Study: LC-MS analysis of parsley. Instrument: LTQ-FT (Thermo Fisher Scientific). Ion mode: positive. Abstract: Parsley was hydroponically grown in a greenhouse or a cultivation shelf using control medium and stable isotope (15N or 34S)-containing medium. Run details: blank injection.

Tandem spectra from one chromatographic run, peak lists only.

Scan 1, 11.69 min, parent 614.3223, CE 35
443.3860 | 27
464.2800 | 22
567.9885 | 82
568.7565 | 33
572.7516 | 100
573.9200 | 46
585.2349 | 22
596.1059 | 100
598.5804 | 41
602.7967 | 20

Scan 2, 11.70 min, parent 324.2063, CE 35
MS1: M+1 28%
212.1184 | 4
213.1075 | 3
268.2261 | 100
269.2782 | 92
279.0235 | 1
280.2415 | 1
283.8400 | 3
297.0182 | 1
307.1993 | 5

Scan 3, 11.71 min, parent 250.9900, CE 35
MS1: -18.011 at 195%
136.0928 | 15
174.8323 | 16
180.2100 | 22
204.9398 | 18
208.9958 | 51
210.0047 | 58
227.0381 | 19
227.9483 | 15
233.0366 | 100
234.9968 | 21

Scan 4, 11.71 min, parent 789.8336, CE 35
656.4267 | 17
664.0413 | 24
689.1503 | 27
728.6601 | 47
745.6030 | 36
747.0221 | 36
753.8624 | 22
760.8828 | 14
767.9957 | 100
771.6995 | 29

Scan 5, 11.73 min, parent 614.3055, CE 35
402.8534 | 49
504.0409 | 46
526.0132 | 71
556.8663 | 82
572.9794 | 68
577.0859 | 58
578.3094 | 72
594.4642 | 55
596.2747 | 100
605.7551 | 73

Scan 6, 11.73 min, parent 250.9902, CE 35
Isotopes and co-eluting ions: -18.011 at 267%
116.8580 | 9
135.9457 | 12
174.8736 | 22
180.0651 | 11
208.9054 | 44
210.0075 | 49
222.8938 | 16
228.0527 | 11
232.9677 | 100
235.0433 | 15

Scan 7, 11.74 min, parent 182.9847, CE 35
138.9962 | 1
141.8782 | 100
159.8208 | 2
164.9643 | 6

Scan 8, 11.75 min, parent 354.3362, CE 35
267.0648 | 3
308.0117 | 3
312.9949 | 2
320.8567 | 1
326.3965 | 100
327.1799 | 2
336.2982 | 6
337.1023 | 2
339.0906 | 2

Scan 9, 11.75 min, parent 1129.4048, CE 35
1086.4091 | 11
1093.4922 | 11
1114.6796 | 100

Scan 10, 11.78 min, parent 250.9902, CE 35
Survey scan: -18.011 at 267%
136.1039 | 10
180.0940 | 11
209.1051 | 52
210.0522 | 43
223.0881 | 16
226.9499 | 12
227.8961 | 5
232.9858 | 100
234.1059 | 4
235.0181 | 11

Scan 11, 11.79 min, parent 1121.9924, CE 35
678.2862 | 7
758.3251 | 8
766.2593 | 13
778.1031 | 8
790.2269 | 9
878.1816 | 29
890.1068 | 41
891.2805 | 9
990.1157 | 100
991.2153 | 21

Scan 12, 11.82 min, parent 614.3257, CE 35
218.2572 | 17
484.4271 | 33
555.1761 | 28
567.8106 | 100
578.2291 | 35
594.5947 | 30
595.7759 | 24
596.7262 | 47
598.1089 | 22
605.6342 | 22

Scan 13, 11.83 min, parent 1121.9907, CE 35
666.0255 | 8
766.1802 | 10
767.1882 | 7
778.2127 | 15
790.1314 | 9
878.2014 | 30
879.1429 | 8
890.2134 | 32
990.2256 | 100
991.1769 | 20

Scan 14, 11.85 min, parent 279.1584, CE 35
149.0189 | 27
166.9061 | 8
195.9841 | 1
204.8871 | 100
223.1646 | 2
233.1400 | 2
237.7682 | 12
243.1306 | 2
250.8899 | 1
261.0827 | 10

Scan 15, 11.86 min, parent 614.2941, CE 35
525.5933 | 41
567.9503 | 27
577.8604 | 100
578.9368 | 40
590.8108 | 52
592.6265 | 26
595.5247 | 82
596.9697 | 74
599.8836 | 31
604.6498 | 49

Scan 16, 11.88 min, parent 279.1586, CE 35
149.0694 | 26
166.9996 | 8
204.1296 | 7
204.9278 | 100
233.0402 | 2
237.1918 | 3
237.9747 | 7
251.2144 | 3
260.9523 | 11
264.1612 | 3

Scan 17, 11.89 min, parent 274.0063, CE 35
172.1781 | 21
184.9229 | 10
217.2560 | 11
230.8210 | 17
233.1472 | 78
244.1735 | 10
245.1611 | 22
247.0339 | 10
255.1683 | 94
256.0725 | 100

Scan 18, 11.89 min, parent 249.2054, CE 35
101.0065 | 10
114.9969 | 37
116.9828 | 7
172.9897 | 100
174.9738 | 13
193.1373 | 12
203.0682 | 15
208.0007 | 17
221.2243 | 10
231.0266 | 55

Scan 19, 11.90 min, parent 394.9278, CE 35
147.1124 | 31
265.0191 | 27
293.2343 | 28
323.0912 | 24
339.1312 | 67
350.1408 | 39
353.8721 | 100
377.0491 | 99
377.7974 | 96
380.2952 | 32

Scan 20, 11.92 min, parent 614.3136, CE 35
243.1520 | 53
307.8427 | 15
313.8472 | 15
415.4653 | 29
417.0613 | 28
567.6453 | 25
572.5793 | 27
586.2665 | 35
595.7243 | 100
596.6130 | 23

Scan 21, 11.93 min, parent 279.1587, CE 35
149.0373 | 24
166.9414 | 3
200.9926 | 2
204.8425 | 100
232.9937 | 2
237.2045 | 2
237.8793 | 10
261.0705 | 13
263.0198 | 1

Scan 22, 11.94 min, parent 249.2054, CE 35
101.0775 | 7
114.8918 | 30
116.9041 | 16
173.0742 | 100
174.9904 | 7
193.0780 | 8
203.0045 | 11
207.8182 | 6
221.0872 | 12
231.0042 | 54

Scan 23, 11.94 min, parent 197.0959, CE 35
104.9409 | 100
118.9575 | 34
141.0974 | 1
156.0444 | 1
178.9923 | 4

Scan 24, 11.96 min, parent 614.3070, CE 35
223.2303 | 28
425.1476 | 18
508.5012 | 28
521.5239 | 39
567.8006 | 45
569.1617 | 42
577.8007 | 74
589.8506 | 18
596.0081 | 100
596.9957 | 62

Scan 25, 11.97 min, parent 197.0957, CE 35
104.9551 | 100
119.0166 | 34
141.1463 | 2
155.9896 | 2
179.0920 | 4

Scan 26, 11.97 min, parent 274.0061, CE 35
122.8931 | 24
203.1033 | 24
217.1913 | 17
228.1738 | 21
231.1770 | 17
233.0058 | 94
245.1604 | 18
250.9466 | 40
255.1983 | 100
256.1962 | 98

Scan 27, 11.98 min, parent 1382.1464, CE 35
1346.2313 | 100

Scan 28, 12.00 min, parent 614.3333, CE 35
314.1903 | 82
508.0976 | 47
526.0046 | 36
572.8135 | 82
578.9597 | 64
586.8923 | 45
593.4752 | 69
595.8113 | 100
598.0255 | 34
600.2659 | 86

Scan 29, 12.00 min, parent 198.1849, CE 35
68.9393 | 45
80.9633 | 64
82.9998 | 93
95.0025 | 49
96.9737 | 100
104.9559 | 88
106.0355 | 100
107.0439 | 58
121.0475 | 54
180.0259 | 57

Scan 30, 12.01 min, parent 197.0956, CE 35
104.9472 | 100
118.9790 | 37
141.0928 | 1
156.0048 | 2
179.0799 | 5

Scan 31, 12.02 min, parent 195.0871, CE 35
89.0153 | 6
124.0974 | 5
133.0391 | 8
135.0413 | 2
137.9771 | 100
151.1471 | 6
152.1595 | 3
163.1053 | 4
166.9963 | 4
176.8692 | 62

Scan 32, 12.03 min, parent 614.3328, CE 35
225.9411 | 100
271.0563 | 59
481.7211 | 55
497.3120 | 71
525.6088 | 77
567.7661 | 50
573.8168 | 51
594.1335 | 43
595.8132 | 79
596.7430 | 71

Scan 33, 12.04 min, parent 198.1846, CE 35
68.9761 | 45
80.9487 | 45
83.0048 | 96
95.0328 | 53
96.9259 | 100
104.9678 | 76
106.0187 | 73
106.9988 | 57
121.0637 | 47
180.0627 | 74

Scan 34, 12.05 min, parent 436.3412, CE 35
149.1077 | 7
390.4691 | 24
391.0944 | 100
394.9424 | 8
407.8825 | 8
412.9940 | 6
417.6728 | 13
418.3462 | 6
419.2862 | 7
421.1412 | 7

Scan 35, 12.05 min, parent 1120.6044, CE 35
526.1937 | 19
790.1470 | 23
890.0792 | 22
990.3464 | 100
1082.3719 | 36

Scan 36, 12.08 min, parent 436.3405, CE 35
149.1669 | 5
191.9634 | 3
381.1286 | 2
390.3228 | 17
391.1443 | 100
400.4140 | 4
409.0956 | 3
418.1420 | 16
419.0625 | 8
420.8787 | 3

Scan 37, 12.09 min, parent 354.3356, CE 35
201.9420 | 18
266.9906 | 36
282.8328 | 15
307.8986 | 67
309.1887 | 30
312.7883 | 43
313.7962 | 14
331.1333 | 20
336.3246 | 100
339.0622 | 18

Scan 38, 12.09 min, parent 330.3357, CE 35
102.0432 | 51
106.0018 | 58
254.1468 | 12
274.1793 | 28
286.2910 | 54
288.9013 | 83
302.0742 | 14
311.7681 | 100
313.1965 | 34
315.1261 | 27

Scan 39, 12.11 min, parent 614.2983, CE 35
355.2314 | 17
396.1625 | 27
508.4638 | 100
538.5724 | 31
555.3075 | 19
572.8552 | 37
577.6877 | 64
586.7191 | 20
599.9412 | 42
606.3978 | 35

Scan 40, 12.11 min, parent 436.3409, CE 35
148.9392 | 4
391.1526 | 100
394.3213 | 2
395.0618 | 4
395.9153 | 3
415.7076 | 3
417.4299 | 2
418.1087 | 13
419.0830 | 3
424.6909 | 2

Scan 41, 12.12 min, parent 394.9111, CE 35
174.9091 | 35
213.2103 | 50
253.2416 | 36
265.1251 | 39
339.2028 | 35
349.2985 | 70
353.1230 | 100
353.8628 | 88
366.6801 | 28
377.3545 | 98

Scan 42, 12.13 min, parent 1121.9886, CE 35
666.0651 | 3
678.1262 | 7
766.1753 | 6
778.1906 | 20
790.0108 | 6
878.0994 | 22
890.1620 | 30
891.1284 | 4
990.1353 | 100
991.1770 | 13

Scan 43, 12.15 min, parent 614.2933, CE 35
501.9421 | 72
518.6214 | 25
520.9821 | 18
567.3124 | 38
572.3538 | 100
577.9781 | 51
585.6417 | 42
589.8195 | 29
591.2430 | 22
596.8030 | 97

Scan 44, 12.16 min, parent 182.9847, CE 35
141.8896 | 100
164.9314 | 6

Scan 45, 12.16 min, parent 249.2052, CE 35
114.9082 | 36
117.0116 | 9
173.0835 | 100
174.9284 | 14
193.1187 | 12
203.0250 | 13
207.0894 | 9
209.0292 | 14
220.9595 | 11
231.1315 | 65

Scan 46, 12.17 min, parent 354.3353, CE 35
267.1152 | 2
307.8834 | 3
309.7434 | 1
312.9534 | 4
326.3940 | 100
330.6625 | 1
336.3419 | 4

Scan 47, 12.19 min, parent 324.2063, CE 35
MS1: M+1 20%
212.0834 | 4
268.1597 | 100

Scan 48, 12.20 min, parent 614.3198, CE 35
425.7291 | 42
568.1588 | 29
568.9197 | 28
570.0159 | 27
572.3419 | 59
575.9526 | 99
577.7217 | 34
578.7758 | 55
595.6472 | 38
596.4568 | 100

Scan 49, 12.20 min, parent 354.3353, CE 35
267.0439 | 3
282.1918 | 1
308.0524 | 2
309.3061 | 1
313.2018 | 4
326.3741 | 100
335.9974 | 6
336.7828 | 2
339.1099 | 1

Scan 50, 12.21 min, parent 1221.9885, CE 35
655.0348 | 7
766.2116 | 12
778.2732 | 21
878.1752 | 26
890.2928 | 16
978.1821 | 42
990.1005 | 60
1070.2856 | 13
1090.1499 | 100
1091.0012 | 11

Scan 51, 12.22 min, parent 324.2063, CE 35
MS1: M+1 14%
212.1550 | 3
268.1823 | 100
278.9738 | 1

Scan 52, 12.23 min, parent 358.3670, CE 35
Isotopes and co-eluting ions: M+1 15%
101.9734 | 29
106.0875 | 30
296.3239 | 43
312.3171 | 52
314.3764 | 74
316.9238 | 17
317.9919 | 7
341.3724 | 100
342.1570 | 20
349.0919 | 11

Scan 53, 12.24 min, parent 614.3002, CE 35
531.7573 | 18
547.4575 | 29
551.8412 | 67
560.3766 | 23
572.7673 | 89
577.6913 | 36
578.6823 | 96
595.8383 | 87
596.5107 | 100
597.2386 | 38

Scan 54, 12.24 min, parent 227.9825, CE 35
138.1159 | 3
182.2307 | 1
185.1386 | 6
186.9269 | 100
199.0941 | 3
207.9519 | 2
210.0255 | 27
211.2578 | 5
212.0694 | 2
213.1794 | 2

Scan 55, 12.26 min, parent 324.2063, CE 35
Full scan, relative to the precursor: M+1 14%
212.1661 | 3
268.1859 | 100
279.1048 | 1

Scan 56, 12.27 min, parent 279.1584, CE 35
148.9182 | 34
166.9200 | 8
195.1150 | 1
201.1524 | 2
204.8483 | 100
233.1367 | 3
237.7543 | 13
243.1901 | 2
251.2124 | 2
260.9484 | 13

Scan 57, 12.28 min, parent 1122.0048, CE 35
654.2568 | 5
758.1755 | 4
778.1412 | 8
790.1744 | 5
870.1671 | 4
878.1360 | 33
890.2219 | 31
891.1821 | 7
990.1143 | 100
991.1901 | 7

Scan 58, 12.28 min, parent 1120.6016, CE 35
766.0652 | 86
840.8608 | 24
878.2355 | 57
990.2388 | 19
1014.9761 | 100

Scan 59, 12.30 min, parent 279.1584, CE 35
149.0163 | 31
166.8864 | 6
200.9324 | 2
204.8978 | 100
219.2655 | 3
232.9525 | 2
236.2362 | 2
237.2441 | 2
237.9818 | 7
261.0689 | 10

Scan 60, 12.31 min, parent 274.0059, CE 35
124.0868 | 10
171.1348 | 12
172.0854 | 8
175.1528 | 10
205.0515 | 8
232.8771 | 67
246.1082 | 16
251.1250 | 22
255.0745 | 30
256.1333 | 100

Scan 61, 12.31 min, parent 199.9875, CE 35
69.0702 | 1
83.0541 | 2
97.0306 | 2
98.0312 | 2
107.9973 | 1
111.1175 | 3
158.8968 | 100
171.2082 | 2
181.0524 | 3
182.0122 | 16

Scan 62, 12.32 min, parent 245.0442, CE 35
99.9646 | 8
189.0722 | 13
199.1121 | 11
201.0545 | 9
203.9499 | 24
215.0801 | 10
217.0144 | 35
227.1457 | 100
228.2084 | 26
230.0944 | 7

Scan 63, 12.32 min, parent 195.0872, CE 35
89.0615 | 8
110.0192 | 3
124.0338 | 7
133.0318 | 5
138.0967 | 100
148.9042 | 5
151.0394 | 7
163.0118 | 5
165.2060 | 4
176.8770 | 56

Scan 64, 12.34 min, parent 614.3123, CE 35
253.0369 | 19
313.1529 | 20
459.3761 | 27
510.2804 | 16
540.7264 | 28
568.0685 | 34
572.8022 | 51
577.6923 | 20
595.4129 | 74
596.7418 | 100

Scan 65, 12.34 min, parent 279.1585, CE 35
149.0462 | 28
167.0200 | 7
195.1008 | 1
204.8958 | 100
223.2533 | 2
233.1216 | 2
235.0695 | 2
238.0179 | 8
260.2510 | 1
261.1477 | 8

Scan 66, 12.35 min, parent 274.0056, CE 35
188.1321 | 21
196.0510 | 15
228.1213 | 20
232.1595 | 26
233.0009 | 90
245.2814 | 34
250.9852 | 16
255.1234 | 72
256.0724 | 100
257.0665 | 18

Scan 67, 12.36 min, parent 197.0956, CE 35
104.9363 | 100
119.0190 | 36
141.0089 | 2
155.9944 | 1
169.1906 | 1
178.9848 | 6

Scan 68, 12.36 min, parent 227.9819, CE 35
95.0849 | 3
130.0672 | 3
171.0260 | 2
183.8708 | 2
185.1859 | 2
186.8632 | 100
198.0294 | 2
200.1249 | 4
209.8938 | 23
212.0442 | 4

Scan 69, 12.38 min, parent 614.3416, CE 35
264.9117 | 33
465.8836 | 53
508.3062 | 98
569.7853 | 47
573.0478 | 51
578.7879 | 100
579.8609 | 99
586.8316 | 71
595.6761 | 75
597.0513 | 62

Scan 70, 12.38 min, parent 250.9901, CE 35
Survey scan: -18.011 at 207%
136.0429 | 9
174.9698 | 24
180.1497 | 10
208.9823 | 55
209.9704 | 45
223.1014 | 10
226.7655 | 13
232.1099 | 16
232.9777 | 100
235.0023 | 18

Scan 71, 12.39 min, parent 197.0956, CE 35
104.9561 | 100
118.9716 | 31
141.0991 | 1
151.1010 | 1
156.0925 | 1
179.0317 | 5

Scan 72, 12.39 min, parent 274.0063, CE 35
149.1649 | 18
160.8951 | 11
163.1793 | 34
187.9286 | 10
214.2497 | 11
228.1747 | 24
233.0540 | 89
245.0702 | 17
256.1830 | 100
257.1231 | 13

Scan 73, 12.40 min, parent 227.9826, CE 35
71.1003 | 3
109.0685 | 2
153.9261 | 2
158.1231 | 3
181.9920 | 4
186.9182 | 100
192.0996 | 4
210.0421 | 29
211.0077 | 5
212.0373 | 6

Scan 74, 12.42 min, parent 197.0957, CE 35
104.9302 | 100
118.9600 | 34
156.0100 | 2
179.0810 | 5

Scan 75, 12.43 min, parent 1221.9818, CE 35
666.2485 | 9
766.0312 | 9
778.2491 | 12
878.1279 | 30
890.0640 | 16
978.0873 | 35
990.2513 | 69
991.3093 | 8
1090.1099 | 100
1091.1465 | 9

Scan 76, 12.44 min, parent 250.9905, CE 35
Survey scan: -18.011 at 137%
136.1260 | 10
175.0512 | 15
205.1815 | 7
208.9704 | 47
210.0510 | 37
223.0520 | 9
226.8385 | 11
228.0083 | 12
232.9686 | 100
235.0795 | 16

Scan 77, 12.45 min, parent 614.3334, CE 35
374.0052 | 28
406.4156 | 32
508.5640 | 40
509.4889 | 27
535.0408 | 23
541.6451 | 46
573.0665 | 100
592.7136 | 35
595.6686 | 74
596.8032 | 31

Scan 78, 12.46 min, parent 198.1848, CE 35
81.0587 | 55
82.9050 | 84
93.0309 | 46
95.0364 | 47
96.9723 | 100
104.9495 | 83
105.9510 | 82
106.9899 | 43
121.0600 | 43
180.0967 | 60

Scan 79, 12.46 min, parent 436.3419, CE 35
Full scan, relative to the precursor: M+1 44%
278.8247 | 4
301.0496 | 2
310.2177 | 3
390.3047 | 6
391.0454 | 100
393.1328 | 4
395.0290 | 7
395.9836 | 6
418.0477 | 11
419.3451 | 9

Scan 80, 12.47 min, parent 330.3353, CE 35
102.0055 | 5
106.0260 | 5
188.0464 | 1
195.1738 | 2
253.7686 | 1
260.2869 | 2
290.1007 | 2
294.1817 | 2
312.3503 | 100
313.1385 | 3

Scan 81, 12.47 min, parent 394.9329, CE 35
282.3335 | 31
283.3527 | 30
336.1901 | 29
339.2685 | 40
349.1589 | 45
351.0652 | 25
353.1358 | 82
354.0266 | 100
365.3043 | 30
376.7086 | 70

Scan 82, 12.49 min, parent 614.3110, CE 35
533.8414 | 40
559.8342 | 41
568.2632 | 38
574.1818 | 41
578.9683 | 32
585.8943 | 21
589.4296 | 21
595.7812 | 30
596.9570 | 55
601.1047 | 100

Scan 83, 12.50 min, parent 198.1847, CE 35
69.0429 | 51
80.9560 | 61
83.0654 | 94
95.0701 | 57
96.9956 | 92
104.9304 | 83
105.9505 | 100
107.0004 | 72
121.1126 | 58
180.0130 | 50

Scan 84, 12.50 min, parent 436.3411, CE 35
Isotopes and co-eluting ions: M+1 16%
149.0188 | 3
279.0167 | 2
298.0994 | 2
390.4719 | 12
391.1448 | 100
394.6906 | 5
400.9691 | 3
407.9741 | 3
418.0494 | 6
422.8656 | 3

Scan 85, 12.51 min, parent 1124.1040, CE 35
534.0718 | 21
574.4908 | 72
790.9911 | 67
792.4587 | 37
859.0752 | 37
891.1069 | 65
892.1631 | 32
991.2489 | 100
992.1448 | 29

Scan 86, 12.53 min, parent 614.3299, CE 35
307.2878 | 36
374.4637 | 46
489.0504 | 35
509.3181 | 33
577.9600 | 60
592.0258 | 100
595.5557 | 35
596.1964 | 31
596.9147 | 56
610.7379 | 49

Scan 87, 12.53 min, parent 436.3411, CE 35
148.9057 | 5
279.1711 | 3
366.3068 | 3
389.4252 | 4
390.3650 | 12
391.1512 | 100
394.7348 | 10
417.4641 | 3
418.2234 | 13
419.3995 | 5

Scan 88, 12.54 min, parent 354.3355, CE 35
193.1760 | 21
267.0704 | 47
291.0746 | 22
307.9661 | 26
309.8400 | 42
312.1405 | 42
312.9561 | 75
336.0645 | 100
337.0789 | 43
338.9684 | 38

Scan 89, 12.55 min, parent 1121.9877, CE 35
567.2638 | 5
653.8531 | 3
665.9523 | 6
756.3959 | 2
778.1444 | 15
790.3012 | 5
878.1591 | 19
890.2068 | 41
990.1550 | 100
991.1949 | 18

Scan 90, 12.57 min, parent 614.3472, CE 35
308.6829 | 29
365.8141 | 36
373.9295 | 20
567.8433 | 50
572.9987 | 22
586.0071 | 57
595.7895 | 100
596.8973 | 45
598.9160 | 22
600.8195 | 75

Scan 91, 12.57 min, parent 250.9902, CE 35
136.1014 | 13
175.0342 | 23
180.1628 | 11
208.9054 | 35
209.9415 | 50
223.2067 | 9
226.8088 | 9
227.8953 | 13
233.0631 | 100
235.0300 | 17

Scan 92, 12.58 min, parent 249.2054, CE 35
114.9165 | 32
117.0034 | 20
172.9637 | 100
175.0356 | 10
193.1428 | 11
203.0464 | 13
205.1873 | 6
208.0993 | 7
221.0433 | 7
231.1044 | 44

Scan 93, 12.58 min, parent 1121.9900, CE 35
666.4255 | 5
678.2291 | 4
778.1853 | 18
790.0261 | 12
878.2386 | 29
879.2998 | 15
890.0446 | 57
970.2504 | 6
990.1782 | 100
991.2974 | 18

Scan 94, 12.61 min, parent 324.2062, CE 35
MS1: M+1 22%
212.0526 | 3
268.1737 | 100
278.9348 | 2

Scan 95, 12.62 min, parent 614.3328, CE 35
551.9712 | 30
554.4631 | 38
569.5706 | 17
572.9036 | 27
588.3815 | 20
589.6307 | 20
590.9001 | 31
595.7561 | 100
596.4985 | 23
600.0945 | 19

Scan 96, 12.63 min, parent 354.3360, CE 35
267.2058 | 2
308.0106 | 2
309.9039 | 2
313.0002 | 3
326.3994 | 100
331.0454 | 1
335.3844 | 2
336.1650 | 3
337.0579 | 2
339.0931 | 3

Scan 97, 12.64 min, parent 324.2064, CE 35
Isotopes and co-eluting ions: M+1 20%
212.1462 | 3
268.1641 | 100
279.0906 | 1

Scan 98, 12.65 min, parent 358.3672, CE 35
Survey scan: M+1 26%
106.1199 | 5
316.7344 | 2
329.9255 | 1
338.7065 | 1
340.3788 | 100

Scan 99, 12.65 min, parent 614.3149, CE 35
228.9401 | 10
354.7671 | 16
567.9711 | 12
572.5411 | 20
575.9480 | 12
587.6043 | 17
592.9420 | 15
596.0478 | 100
596.9855 | 37
597.6990 | 16

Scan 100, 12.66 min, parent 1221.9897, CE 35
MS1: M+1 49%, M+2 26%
666.0875 | 8
766.4245 | 5
778.1479 | 8
878.0416 | 20
890.1746 | 8
978.0784 | 32
990.1481 | 63
991.4717 | 7
1090.1682 | 100
1091.2275 | 9

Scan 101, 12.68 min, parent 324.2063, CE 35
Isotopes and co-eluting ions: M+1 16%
212.1707 | 3
268.2136 | 100
279.0547 | 1

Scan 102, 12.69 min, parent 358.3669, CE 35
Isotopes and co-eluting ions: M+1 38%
102.0389 | 2
106.0345 | 3
298.3462 | 1
312.3610 | 3
316.8341 | 2
340.3187 | 100
345.8537 | 1

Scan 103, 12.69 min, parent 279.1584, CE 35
149.0555 | 28
167.0639 | 8
204.2048 | 8
204.9722 | 100
232.8127 | 2
235.1886 | 3
237.8830 | 14
243.1852 | 2
260.9878 | 13
262.0410 | 2

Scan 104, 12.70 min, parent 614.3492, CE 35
311.2928 | 22
324.1511 | 32
345.6725 | 14
508.1026 | 35
552.7486 | 22
568.9490 | 28
572.7603 | 38
591.9141 | 17
595.8793 | 100
596.7838 | 40

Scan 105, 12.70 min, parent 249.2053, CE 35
114.9264 | 35
116.9721 | 7
173.0382 | 100
189.0495 | 8
192.9899 | 11
203.1508 | 7
207.9573 | 7
208.9266 | 11
220.8629 | 14
231.2306 | 42

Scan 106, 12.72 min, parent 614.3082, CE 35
526.8442 | 23
542.7479 | 15
557.8417 | 23
570.5157 | 74
572.8937 | 45
573.8508 | 26
590.0980 | 16
593.8018 | 16
595.8825 | 60
596.7386 | 100

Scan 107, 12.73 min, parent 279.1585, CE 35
149.0371 | 29
163.0009 | 1
167.0730 | 7
203.1786 | 1
204.8412 | 100
233.1855 | 1
237.8371 | 16
243.1771 | 2
255.8531 | 1
261.0169 | 16

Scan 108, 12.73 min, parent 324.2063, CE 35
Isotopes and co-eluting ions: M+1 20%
212.0461 | 5
213.0891 | 2
268.1413 | 100
269.1593 | 88
283.8131 | 2
306.7485 | 1

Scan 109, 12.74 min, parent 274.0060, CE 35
135.1190 | 17
174.8549 | 14
201.2127 | 13
217.1791 | 20
231.0655 | 11
231.9773 | 20
232.9829 | 100
255.2507 | 88
256.0475 | 64
264.7164 | 12

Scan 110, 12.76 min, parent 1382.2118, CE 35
1338.3916 | 100

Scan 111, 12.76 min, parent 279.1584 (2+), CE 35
148.9896 | 26
167.0616 | 5
201.1473 | 1
204.9206 | 100
222.9142 | 1
236.0490 | 1
237.8057 | 14
251.1417 | 2
255.9795 | 2
261.1357 | 9

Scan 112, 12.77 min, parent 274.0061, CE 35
148.9855 | 18
191.2284 | 28
201.1043 | 23
203.1506 | 27
231.1519 | 29
232.9732 | 100
245.9062 | 22
251.0580 | 50
255.1707 | 70
256.1681 | 69

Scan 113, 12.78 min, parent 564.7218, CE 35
248.8596 | 19
380.8263 | 26
440.1014 | 18
449.0761 | 42
519.2227 | 17
528.5787 | 19
539.8768 | 31
544.8655 | 100
546.6579 | 54
547.4253 | 61

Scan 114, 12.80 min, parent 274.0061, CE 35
147.1465 | 11
149.1412 | 20
174.9399 | 13
189.0890 | 13
217.0811 | 13
233.0703 | 94
245.1561 | 12
250.9545 | 35
255.1433 | 82
256.1229 | 100

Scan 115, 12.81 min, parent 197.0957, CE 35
104.9521 | 100
119.0107 | 32
141.0489 | 2
156.0550 | 1
169.0463 | 2
179.1493 | 5

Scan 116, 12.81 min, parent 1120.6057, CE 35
788.2010 | 8
990.2190 | 100
1083.7103 | 49
1098.7280 | 19
1109.3499 | 91

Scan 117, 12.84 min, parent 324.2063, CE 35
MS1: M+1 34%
212.1581 | 4
213.0160 | 3
268.1633 | 83
269.1980 | 100
280.0308 | 2
283.9995 | 1
307.0315 | 4

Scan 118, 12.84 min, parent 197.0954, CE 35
105.0198 | 100
118.9790 | 33
141.0351 | 1
151.1453 | 1
156.0085 | 2
179.0625 | 4
